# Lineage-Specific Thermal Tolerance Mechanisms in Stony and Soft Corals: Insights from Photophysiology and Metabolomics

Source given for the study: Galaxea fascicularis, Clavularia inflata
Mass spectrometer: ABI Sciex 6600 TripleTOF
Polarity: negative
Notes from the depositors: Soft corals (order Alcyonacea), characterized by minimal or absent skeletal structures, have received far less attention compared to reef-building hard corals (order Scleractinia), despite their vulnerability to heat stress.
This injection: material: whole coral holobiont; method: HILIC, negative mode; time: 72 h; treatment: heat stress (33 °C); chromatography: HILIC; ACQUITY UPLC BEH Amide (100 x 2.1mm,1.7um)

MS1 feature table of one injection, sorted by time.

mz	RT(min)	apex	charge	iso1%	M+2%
788.5409	2.53	5.9e3	1	41	-
712.5683	2.53	4.0e3	1	53	-
646.4788	2.53	3.1e3	-	-	-
688.5249	2.53	3.1e3	-	-	-
724.5096	2.53	2.7e3	-	-	-
1051.4863	2.54	1.6e4	1	57	77
1089.4492	2.54	9.5e3	1	67	-
1103.4269	2.54	8.4e3	1	49	88
1087.4468	2.54	5.3e3	-	-	-
977.5473	2.54	4.2e3	-	-	-
400.2013	2.54	2.4e3	-	-	-
535.3011	2.55	3.6e4	1	27	-
481.2548	2.55	2.7e4	1	25	-
990.3588	2.55	1.3e4	1	36	36
1128.5851	2.55	4.9e3	-	-	-
664.4516	2.55	4.6e3	-	-	-
1106.5629	2.55	4.5e3	1	61	-
230.1390	2.55	3.6e3	-	-	-
1049.4711	2.55	3.4e3	1	69	-
1143.4900	2.55	2.7e3	-	-	-
758.4951	2.56	1.4e4	1	35	-
929.5237	2.57	3.1e4	1	59	-
1102.5647	2.57	4.6e3	1	87	-
964.4268	2.58	2.4e4	-	-	-
1025.4761	2.58	2.1e4	1	42	65
1077.4127	2.58	9.6e3	1	55	96
898.5900	2.58	7.4e3	-	-	-
92.0253	2.58	6.5e3	-	-	-
361.1770	2.58	5.5e3	-	-	-
978.5487	2.58	5.5e3	-	-	-
966.4208	2.58	5.4e3	-	-	-
1043.4542	2.58	4.3e3	-	-	-
953.4958	2.58	4.0e3	-	-	-
962.4195	2.58	3.6e3	-	-	-
1107.5758	2.58	3.4e3	-	-	-
1083.4207	2.58	3.4e3	-	-	-
907.5383	2.59	1.4e4	1	51	-
636.4226	2.59	9.4e3	-	-	-
1061.4409	2.59	6.0e3	1	44	99
952.5631	2.59	5.0e3	-	-	-
1041.4450	2.59	4.5e3	-	-	-
954.5056	2.59	4.4e3	-	-	-
531.3051	2.59	4.1e3	-	-	-
610.2408	2.59	2.9e3	-	-	-
909.5539	2.60	2.8e4	1	48	26
951.5672	2.60	2.5e4	1	33	21
677.1208	2.60	1.6e4	1	54	92
730.4627	2.60	1.2e4	-	-	-
760.5089	2.60	4.9e3	-	-	-
681.1152	2.60	4.2e3	-	-	-
559.2917	2.60	4.2e3	-	-	-
1001.4608	2.60	4.0e3	-	-	-
616.2222	2.60	2.6e3	-	-	-
170.0234	2.61	3.2e4	-	-	-
172.0205	2.61	1.3e4	-	-	-
133.6281	2.61	9.9e3	-	-	-
211.1081	2.61	8.6e3	-	-	-
136.8912	2.61	4.4e3	-	-	-
1129.4762	2.61	3.9e3	-	-	-
353.2358	2.61	2.7e3	-	-	-
134.8652	2.61	2.4e3	-	-	-
613.2350	2.62	2.1e4	1	41	53
367.2110	2.62	2.0e4	-	-	-
134.8936	2.62	1.6e4	-	-	-
665.1834	2.62	8.5e3	-	-	-
509.2843	2.62	8.1e3	-	-	-
553.5163	2.62	7.5e3	-	-	-
703.1590	2.62	2.8e3	-	-	-
329.1221	2.62	2.7e3	-	-	-
917.5011	2.63	1.1e4	1	49	-
690.3379	2.63	4.6e3	-	-	-
686.4147	2.63	3.8e3	-	-	-
403.1789	2.63	2.5e3	-	-	-
591.2161	2.63	2.4e3	-	-	-
608.1831	2.64	3.4e4	-	-	-
670.1984	2.64	3.2e4	-	-	-
1166.4752	2.64	2.4e4	-	-	-
641.1117	2.64	2.4e4	1	51	-
531.1652	2.64	1.8e4	1	51	19
701.1140	2.64	1.6e4	1	47	84
733.1787	2.64	1.6e4	1	41	29
653.2012	2.64	1.5e4	1	27	21
660.1520	2.64	6.4e3	1	62	-
873.3374	2.64	6.3e3	1	65	42
661.1603	2.64	5.8e3	-	-	-
1031.1688	2.64	5.6e3	1	78	-
218.0093	2.64	3.8e3	-	-	-
678.1340	2.64	3.4e3	-	-	-
795.2146	2.64	3.2e3	-	-	-
732.4796	2.64	2.8e3	-	-	-
132.8678	2.64	2.4e3	-	-	-
553.2663	2.65	1.8e4	1	24	-
608.6858	2.65	8.6e3	-	-	-
659.1514	2.65	7.1e3	-	-	-
658.1448	2.65	5.4e3	-	-	-
606.3709	2.65	3.4e3	-	-	-
483.2705	2.66	3.6e4	1	19	-
895.5145	2.66	1.1e4	1	40	-
648.4603	2.66	9.2e3	1	32	-
229.0640	2.66	7.9e3	-	-	-
